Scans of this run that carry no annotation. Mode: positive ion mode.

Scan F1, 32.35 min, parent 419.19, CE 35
m/z (Th)	RA
153.09	322
213.03	287
257.14	1118
257.83	254
291.10	253
299.12	1656
309.03	288
320.08	278
328.75	335
333.23	405
334.41	312
337.16	9999
340.98	350
351.99	296
357.23	428
359.33	720
361.07	330
363.48	249
375.14	476
377.07	577
382.59	734
383.35	358
388.84	418
391.23	874
400.44	557
401.12	1994
403.49	300
411.19	252

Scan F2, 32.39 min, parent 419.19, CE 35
m/z (Th)	RA
153.19	425
196.93	386
199.00	330
248.78	595
257.10	1422
258.27	308
271.03	557
293.81	387
317.26	488
337.25	9999
345.07	1069
350.80	308
357.36	333
358.99	1632
372.60	307
373.26	785
374.18	385
375.31	976
376.34	389
377.29	792
379.93	314
383.20	430
387.13	1092
391.25	691
394.65	419
401.11	3144
402.08	667
410.35	308

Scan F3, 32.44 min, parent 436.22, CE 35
m/z (Th)	RA
195.07	5004
203.18	506
224.21	1354
261.24	598
274.33	692
316.13	2186
322.39	627
331.01	608
350.21	1582
354.83	613
359.05	567
361.23	743
371.89	655
376.41	633
386.05	690
391.27	1748
392.14	9999
393.12	699
404.04	1338
406.11	847
411.97	1603
415.44	543
418.29	3935
419.36	1509
420.71	821
422.42	779
426.65	1172
427.28	540

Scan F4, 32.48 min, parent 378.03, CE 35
m/z (Th)	RA
309.95	9999

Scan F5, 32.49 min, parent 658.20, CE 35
m/z (Th)	RA
277.12	2697
302.97	1247
321.03	676
337.37	612
338.46	752
339.23	467
371.86	425
424.12	341
447.08	4240
463.34	376
465.04	4763
478.90	608
479.50	379
488.32	732
495.27	484
496.26	925
574.05	689
587.25	470
596.47	353
598.29	484
612.36	415
623.17	9999
624.66	387
626.23	1080
629.74	384
639.68	832
640.39	3921
641.23	1153

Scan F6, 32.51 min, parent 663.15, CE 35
m/z (Th)	RA
487.09	2827
505.17	3833
601.14	9999
617.23	1482
645.12	782

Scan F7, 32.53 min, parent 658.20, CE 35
m/z (Th)	RA
274.17	727
277.11	2422
302.51	1767
303.31	900
321.00	1565
333.15	777
378.02	698
447.01	3662
465.14	3982
469.67	740
479.01	936
487.16	970
490.23	673
496.36	1459
537.16	1006
540.32	714
575.70	788
586.45	691
598.41	691
604.57	1795
611.38	1095
612.53	759
614.66	1102
623.02	9999
626.45	876
639.22	2395
640.33	8554
641.08	3217

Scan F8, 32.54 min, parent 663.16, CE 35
m/z (Th)	RA
487.17	2954
505.15	4082
601.15	9999
617.17	1605
645.19	925

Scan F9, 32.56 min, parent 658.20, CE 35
m/z (Th)	RA
277.18	1594
303.05	1437
321.00	761
338.88	414
446.99	2206
465.06	4035
479.12	473
482.68	257
496.12	257
587.20	233
605.02	525
623.20	9999
640.21	1614
640.96	4104

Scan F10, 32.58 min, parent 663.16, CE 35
m/z (Th)	RA
487.09	3093
505.08	4265
601.15	9999
617.17	1599
645.11	832

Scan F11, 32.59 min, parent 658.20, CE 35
m/z (Th)	RA
194.18	222
277.14	1511
303.03	1216
321.01	1220
338.85	396
429.14	261
446.57	948
447.18	2436
465.04	3708
478.46	514
479.29	338
482.85	230
488.15	715
496.33	797
519.28	344
553.46	370
577.60	360
586.88	415
595.08	476
599.48	247
604.38	314
605.07	1142
612.24	384
614.21	260
623.10	9999
639.37	665
640.70	6445
641.93	251

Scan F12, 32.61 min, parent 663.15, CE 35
m/z (Th)	RA
487.08	3069
505.10	4362
601.18	9999
617.14	1546
645.26	850

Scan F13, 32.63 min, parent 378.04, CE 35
m/z (Th)	RA
309.97	9999

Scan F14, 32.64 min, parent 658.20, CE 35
m/z (Th)	RA
193.07	1604
194.11	1540
277.09	1753
302.39	1024
303.15	1183
320.86	1623
419.19	718
429.25	1054
446.90	2272
465.10	4604
474.24	714
478.43	1394
487.14	1373
488.20	2500
496.41	1715
587.00	890
595.02	724
604.63	1126
612.18	1625
613.81	868
623.25	9096
625.42	770
626.27	1783
628.37	863
639.36	1990
640.21	9999
641.07	4816
643.20	1434

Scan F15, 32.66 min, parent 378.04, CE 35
m/z (Th)	RA
309.95	9999

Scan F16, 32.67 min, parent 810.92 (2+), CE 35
m/z (Th)	RA
665.85	816
666.50	588
680.07	5546
681.04	489
722.61	1177
727.69	364
736.56	9999
737.47	699
787.88	959
788.55	891
792.81	294
793.55	691
801.75	330
994.41	337
1065.48	768
1066.53	434
1164.50	1664
1165.55	973
1221.56	687
1222.59	428

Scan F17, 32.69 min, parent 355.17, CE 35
m/z (Th)	RA
185.04	775
193.18	3442
203.17	9999
235.11	338
265.32	309
310.45	202
337.21	300

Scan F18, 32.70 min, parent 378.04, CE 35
m/z (Th)	RA
309.98	9999

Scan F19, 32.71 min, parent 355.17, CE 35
m/z (Th)	RA
185.11	850
193.21	3401
203.01	9999
235.15	413
265.23	338
337.29	323

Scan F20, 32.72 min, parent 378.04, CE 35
m/z (Th)	RA
309.96	9999

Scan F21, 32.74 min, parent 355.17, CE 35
m/z (Th)	RA
185.12	738
193.21	3330
203.10	9999
235.27	369
265.16	318
295.19	224

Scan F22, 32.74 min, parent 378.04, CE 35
m/z (Th)	RA
309.97	9999

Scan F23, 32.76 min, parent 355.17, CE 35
m/z (Th)	RA
185.09	820
193.23	2666
203.09	9999
235.23	455
265.20	530
337.11	268

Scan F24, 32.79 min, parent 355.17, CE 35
m/z (Th)	RA
185.02	738
193.21	2593
203.07	9999
235.27	316
265.24	544

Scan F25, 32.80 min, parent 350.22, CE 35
m/z (Th)	RA
153.13	1343
170.41	2409
184.93	1761
207.06	2629
214.24	2147
248.49	2544
256.59	1495
260.22	2824
268.73	2463
274.12	1992
283.01	1261
283.91	1250
286.92	1938
292.32	1503
304.27	2346
306.17	1496
307.18	9999
309.28	1742
318.27	1428
319.20	1974
320.31	1377
322.22	2539
326.11	1622
332.20	5449
333.13	6757
335.25	2289
336.28	2556
340.99	5165

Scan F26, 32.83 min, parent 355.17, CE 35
m/z (Th)	RA
185.08	549
193.19	3088
203.03	9999
235.09	351
265.34	287

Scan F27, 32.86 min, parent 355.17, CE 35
m/z (Th)	RA
185.12	815
193.16	2715
203.09	9999
265.30	327

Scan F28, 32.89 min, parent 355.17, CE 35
m/z (Th)	RA
185.15	792
193.22	2964
203.08	9999
235.21	269
265.23	277

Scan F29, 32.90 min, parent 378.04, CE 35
m/z (Th)	RA
309.97	9999

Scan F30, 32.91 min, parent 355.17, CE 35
m/z (Th)	RA
185.11	1174
193.09	2369
203.06	9999
235.26	358
265.26	277

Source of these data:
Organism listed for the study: Eucalyptus camaldulensis
Instrument: LTQ-FT (Thermo Fisher Scientific)
Sample: organism: Eucalyptus camaldulensis; isolate: KDRI2022_SE32_EC0001; tissue: leaf
Dataset: Eucalyptus camaldulensis leaf metabolite analysis
